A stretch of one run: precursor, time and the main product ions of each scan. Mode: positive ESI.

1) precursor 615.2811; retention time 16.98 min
144.104 999
172.096 297
287.121 58
324.137 92
328.200 155
351.213 64
357.228 129
380.247 67
385.216 528
446.223 54
468.258 83
468.278 55
475.242 130
512.258 58
515.244 252
515.267 204
515.286 155
540.230 328
540.257 308
568.330 61
597.263 83
615.275 742

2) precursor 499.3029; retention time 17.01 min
123.116 22
130.087 221
131.091 15
212.163 31
246.151 10
324.230 20
330.198 11
371.219 114
440.272 13
452.315 18
452.330 10
453.207 10
481.297 20
481.369 10
499.300 999

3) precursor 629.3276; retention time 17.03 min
123.116 28
202.104 35
260.115 196
286.126 15
324.216 38
331.194 26
353.242 48
371.222 305
426.255 30
427.214 24
429.224 137
429.259 16
445.229 38
453.297 18
629.327 999

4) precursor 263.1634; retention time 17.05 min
121.031 207
131.095 128
139.039 999
157.107 119
169.075 109
185.135 263
187.113 209
195.080 125
199.145 178
202.119 105
203.141 172
204.086 374
205.123 237
209.128 137
213.096 355
217.104 225
217.140 109
217.153 186
227.140 119
245.099 371
245.159 717
249.056 150

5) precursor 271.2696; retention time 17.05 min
135.115 30
137.097 34
141.092 472
143.093 29
149.132 63
169.094 48
188.982 95
197.082 63
214.110 49
225.064 67
225.104 29
225.149 84
229.216 126
229.984 37
233.106 69
235.148 195
240.231 405
243.211 53
253.163 225
253.189 31
254.248 131
271.272 999

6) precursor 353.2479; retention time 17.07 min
199.146 11
209.132 14
225.163 25
227.142 23
235.148 71
243.136 17
245.154 67
253.157 101
271.169 253
285.182 35
297.183 62
307.239 15
311.197 23
317.224 123
335.236 250
353.244 999

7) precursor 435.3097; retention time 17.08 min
245.152 63
271.166 124
285.184 43
311.199 46
317.233 52
335.234 215
353.245 999
371.254 525
371.285 70
389.267 160
427.181 57

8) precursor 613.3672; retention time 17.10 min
123.119 26
138.128 33
202.106 39
216.124 330
298.198 49
298.217 19
324.223 40
399.248 387
565.414 16
595.454 88
613.371 999

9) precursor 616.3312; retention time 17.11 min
123.118 58
140.091 21
145.051 26
159.058 34
159.065 17
201.110 89
216.122 250
258.170 202
274.281 51
284.193 37
360.170 364
362.178 58
386.159 26
402.205 109
402.225 271
402.252 41
428.231 98
442.238 46
616.340 999

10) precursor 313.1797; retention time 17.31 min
113.097 21
133.105 37
139.111 46
149.022 36
149.133 29
151.113 22
155.104 80
159.085 55
165.134 23
171.111 33
179.140 22
211.146 43
214.175 32
241.204 34
242.210 43
249.214 21
259.216 34
267.173 56
277.216 503
295.228 502
313.178 999

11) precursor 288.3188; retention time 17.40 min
57.073 118
71.088 113
88.077 270
106.087 999
270.280 300

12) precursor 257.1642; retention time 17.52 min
175.148 43
193.156 44
195.137 355
196.141 233
197.144 999
239.154 69
257.164 935

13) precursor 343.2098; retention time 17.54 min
195.138 561
240.232 999
255.160 603

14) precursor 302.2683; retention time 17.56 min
69.074 11
106.087 8
118.087 7
125.130 7
170.154 95
195.138 38
196.140 121
197.191 34
202.100 8
255.160 33
256.161 160
282.122 10
284.255 33
302.270 999

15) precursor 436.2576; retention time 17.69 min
202.117 58
245.161 77
285.178 56
319.250 59
337.246 60
354.258 93
355.265 999
356.273 259
367.125 47
390.179 49
400.240 82
409.179 590
418.273 179
418.295 67
427.190 198

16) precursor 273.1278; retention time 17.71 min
135.075 15
143.959 20
167.144 19
185.152 11
185.188 18
190.983 41
196.142 42
201.165 11
213.243 13
227.002 12
227.196 16
231.096 12
232.010 24
254.866 19
255.028 11
255.113 19
255.163 20
255.182 11
255.200 35
255.253 16
256.163 109
273.129 999

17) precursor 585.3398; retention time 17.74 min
123.117 31
202.107 34
216.124 408
298.202 22
324.218 51
331.187 18
371.219 415
397.233 17
538.338 29
585.339 999

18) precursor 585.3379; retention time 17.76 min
123.117 24
159.065 23
202.107 28
216.124 458
242.139 21
298.203 26
324.218 42
371.220 287
538.336 21
585.340 999

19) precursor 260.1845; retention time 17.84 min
217.142 999
219.157 686
260.183 229

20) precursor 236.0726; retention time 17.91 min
77.026 8
110.104 5
120.941 8
131.955 8
176.149 9
177.995 9
178.160 9
180.106 27
190.993 12
193.972 12
194.971 7
218.128 5
218.142 21
218.200 37
219.154 26
230.250 8
236.072 999

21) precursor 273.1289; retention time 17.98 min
60.048 10
60.059 19
141.002 22
143.959 12
158.027 51
185.194 10
187.075 9
190.986 26
191.176 10
199.084 12
214.065 9
214.089 130
215.092 22
254.868 23
254.971 21
255.028 12
255.098 74
255.161 22
255.189 12
255.211 26
256.172 16
273.129 999

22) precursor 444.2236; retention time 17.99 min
180.137 24
198.147 20
213.112 28
214.087 25
307.262 23
312.181 487
444.224 999

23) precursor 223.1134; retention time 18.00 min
139.039 119
149.025 129
177.067 229
205.103 999
207.032 532
223.113 159

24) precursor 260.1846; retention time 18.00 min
113.060 100
135.062 44
173.013 45
217.140 999
219.157 898

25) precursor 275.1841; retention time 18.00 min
113.060 999
114.869 40
158.974 81
160.994 58
188.989 157
217.155 54
229.216 55
234.026 112
234.055 42
273.074 60

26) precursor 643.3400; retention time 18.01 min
123.117 46
159.063 19
216.124 471
260.110 58
298.206 46
382.222 65
389.192 22
429.220 471
596.353 20
643.347 999

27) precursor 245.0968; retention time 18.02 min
135.114 229
139.118 197
153.125 164
153.135 85
157.030 80
157.122 179
158.001 99
158.975 124
163.060 119
163.147 201
181.105 66
181.161 79
186.017 54
187.017 121
198.994 104
199.075 55
199.174 167
204.010 105
204.028 56
227.169 96
227.181 133
245.095 999

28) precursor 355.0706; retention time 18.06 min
73.048 21
196.132 17
202.108 26
267.000 373
270.023 66
272.885 46
277.206 17
281.054 21
291.195 21
301.221 21
309.026 40
309.158 16
309.173 29
314.000 18
314.018 80
337.185 23
337.256 15
355.069 999

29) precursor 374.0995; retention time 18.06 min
74.056 46
227.144 40
267.998 153
268.991 58
269.012 98
269.989 110
270.006 186
271.975 44
283.058 52
339.266 53
342.038 58
356.265 67
356.290 126
356.310 109
357.067 50
358.071 999

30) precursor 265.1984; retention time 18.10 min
119.085 62
217.140 701
219.157 999
245.171 217
247.128 56
247.185 167

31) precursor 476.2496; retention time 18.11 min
100.076 42
101.025 22
124.115 165
138.123 19
145.063 19
189.073 212
244.121 84
256.160 318
262.131 429
281.171 33
288.183 128
288.197 64
311.047 19
341.044 20
369.105 41
389.146 42
431.254 22
431.274 19
458.316 23
476.248 999

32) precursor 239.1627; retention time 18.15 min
123.000 48
133.105 52
151.036 161
151.073 52
151.107 101
161.131 44
165.015 162
165.097 64
179.066 80
185.136 98
189.167 48
193.045 385
195.130 104
197.078 189
197.933 42
203.176 46
203.184 45
219.141 252
221.086 72
221.111 59
221.155 999
221.183 131

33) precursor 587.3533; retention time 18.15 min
123.119 26
159.069 21
202.111 17
216.123 334
298.200 31
326.234 62
373.231 265
399.246 22
416.226 24
540.341 20
587.356 999

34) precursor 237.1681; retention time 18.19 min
217.141 904
219.157 999

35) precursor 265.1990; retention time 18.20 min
149.077 41
217.141 999
219.050 310
219.156 775
245.176 249
247.106 43
247.188 156

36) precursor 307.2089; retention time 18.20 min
157.097 48
187.100 87
205.125 73
217.140 999
219.050 271
219.063 52
219.158 669
245.177 169
247.183 164
247.197 70
251.118 50
265.197 385
289.172 92
289.230 43
307.209 729

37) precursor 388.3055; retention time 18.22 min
105.070 343
106.076 129
121.062 88
145.041 19
147.070 39
244.270 25
270.269 26
270.285 119
355.066 116
355.083 91
388.306 999

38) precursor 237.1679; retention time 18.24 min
217.139 877
219.157 999
220.049 97

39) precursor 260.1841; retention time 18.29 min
149.077 55
201.116 48
217.140 999
219.158 743
260.188 126

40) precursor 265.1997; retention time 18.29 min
141.002 52
217.141 999
219.047 229
219.155 776
237.167 108
245.171 269
247.183 118

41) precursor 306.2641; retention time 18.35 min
73.067 744
145.119 999
169.125 54
217.179 339
217.213 40
219.177 165
229.139 42
229.156 42
235.193 42
235.211 65
253.221 292
260.146 111
288.160 47
288.214 70
289.240 501

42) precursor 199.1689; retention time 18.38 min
69.073 254
111.043 91
111.119 999
135.116 66
140.964 68
143.065 51
153.087 71
153.127 132
155.094 53
157.969 143
171.086 56
181.091 77

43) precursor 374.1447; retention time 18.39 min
73.048 61
74.045 53
97.032 142
109.101 116
115.037 55
119.085 149
135.078 54
137.095 196
153.104 58
184.098 162
268.001 168
268.998 111
270.001 276
333.075 365
339.269 86
351.089 58
356.199 59
356.265 113
356.289 91
357.073 67
358.069 999
358.107 117

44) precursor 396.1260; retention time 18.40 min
213.038 711
349.127 612
351.106 58
396.129 999

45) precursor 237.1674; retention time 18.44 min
217.139 774
219.157 999
237.165 111

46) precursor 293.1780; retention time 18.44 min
143.086 51
149.096 47
151.113 51
171.110 41
177.092 45
185.142 76
219.098 40
219.168 61
221.153 120
229.196 47
237.112 346
239.188 48
247.202 145
257.188 127
275.170 67
275.200 999
275.262 45
293.177 585

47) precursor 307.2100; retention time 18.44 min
159.112 60
217.140 999
219.042 80
219.156 608
237.171 59
245.167 233
247.185 194
265.198 441
289.172 65
289.252 97
307.209 685

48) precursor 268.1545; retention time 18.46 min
75.028 79
105.036 75
123.010 152
136.067 184
177.052 146
177.064 207
202.106 130
206.088 171
220.152 95
222.165 109
222.185 123
222.201 109
222.929 109
223.097 301
224.104 192
226.955 110
227.033 229
227.105 906
233.058 168
233.134 999
250.153 261
250.185 145

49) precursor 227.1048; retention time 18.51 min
69.072 16
135.112 22
149.135 87
151.110 71
153.096 32
153.128 96
167.111 8
181.085 26
191.173 9
199.022 9
209.147 84
209.159 167
227.107 999

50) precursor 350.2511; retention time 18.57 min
113.059 112
141.092 999
199.133 116
248.054 69
257.169 57
307.008 51
309.081 46
314.304 47
322.239 42
332.200 43
333.228 665
333.273 64

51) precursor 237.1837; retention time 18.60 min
177.167 42
217.141 791
219.157 999
237.184 301

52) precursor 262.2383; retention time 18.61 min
133.068 43
165.094 60
175.027 50
184.172 51
188.980 77
190.022 52
190.168 71
204.004 67
216.081 124
216.145 69
217.148 41
218.155 42
219.142 999
220.156 132
221.154 739
221.173 195
227.132 42
227.154 127
227.206 71
233.196 93
244.161 59
245.113 88

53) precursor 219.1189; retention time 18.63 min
135.060 51
173.014 43
175.096 94
191.088 644
201.165 45
203.142 164
215.118 48
217.140 999
219.122 412

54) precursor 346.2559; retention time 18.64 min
171.105 43
270.285 44
275.202 68
275.271 79
275.289 48
290.250 53
293.212 999
293.286 150
311.221 866
328.198 56
330.290 70

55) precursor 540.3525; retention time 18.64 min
123.113 30
125.132 11
202.114 31
216.123 251
326.237 263
326.251 72
351.188 27
352.253 18
416.213 29
416.234 58
522.381 22
540.354 999

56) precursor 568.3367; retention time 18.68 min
159.065 29
216.123 668
242.140 72
298.203 177
354.241 27
568.338 999

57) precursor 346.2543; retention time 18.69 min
120.057 58
132.101 47
171.101 54
223.121 61
247.214 55
258.218 85
275.200 171
293.213 999
293.284 40
305.060 62
305.086 180
311.223 920
311.249 47
328.278 181

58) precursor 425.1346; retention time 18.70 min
133.061 8
157.081 12
295.149 12
315.202 9
337.092 13
337.108 31
337.208 9
339.142 13
348.136 14
361.156 9
361.180 23
366.135 30
366.151 7
371.288 37
379.153 14
379.187 61
379.228 9
407.100 19
407.174 10
407.284 15
408.294 10
425.134 999

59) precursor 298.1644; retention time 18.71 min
99.045 695
133.067 65
134.065 106
280.123 77
281.137 122
281.164 52
282.051 999

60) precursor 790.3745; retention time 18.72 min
105.070 907
121.065 472
129.055 222
147.067 232
267.125 729
281.100 106
316.324 138
369.171 205
386.094 76
387.166 362
387.186 999
403.181 382
404.177 595
410.160 167

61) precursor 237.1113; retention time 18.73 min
99.045 142
217.141 836
219.157 999
237.108 40

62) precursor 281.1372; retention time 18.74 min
99.044 999
119.044 81
133.061 99
149.024 196
149.131 126
150.025 98
151.029 232
155.110 71
173.129 83
199.147 121
213.162 117
225.168 232
233.133 87
235.021 105
235.147 246
240.053 89
244.884 72
245.082 107
245.227 179
248.993 72
263.166 204
263.203 149

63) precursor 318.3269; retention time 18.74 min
113.059 5
123.119 17
124.113 47
125.119 9
126.106 6
136.051 10
138.049 44
159.062 9
163.110 43
164.111 13
202.108 67
203.107 23
211.121 41
216.123 59
217.129 9
242.146 7
270.174 56
271.167 9
300.321 6
316.321 57
318.327 999

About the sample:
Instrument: TripleTOF 5600
Run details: method: TripleTOF 5600+ positive, Phenyl-Hexyl nanoLC; material: culture medium; treatment: 5.13 M NaCl; run type: medium control
Dataset: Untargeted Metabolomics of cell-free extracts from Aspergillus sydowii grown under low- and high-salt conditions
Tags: untargeted metabolomics, exometabolome, aspergillus
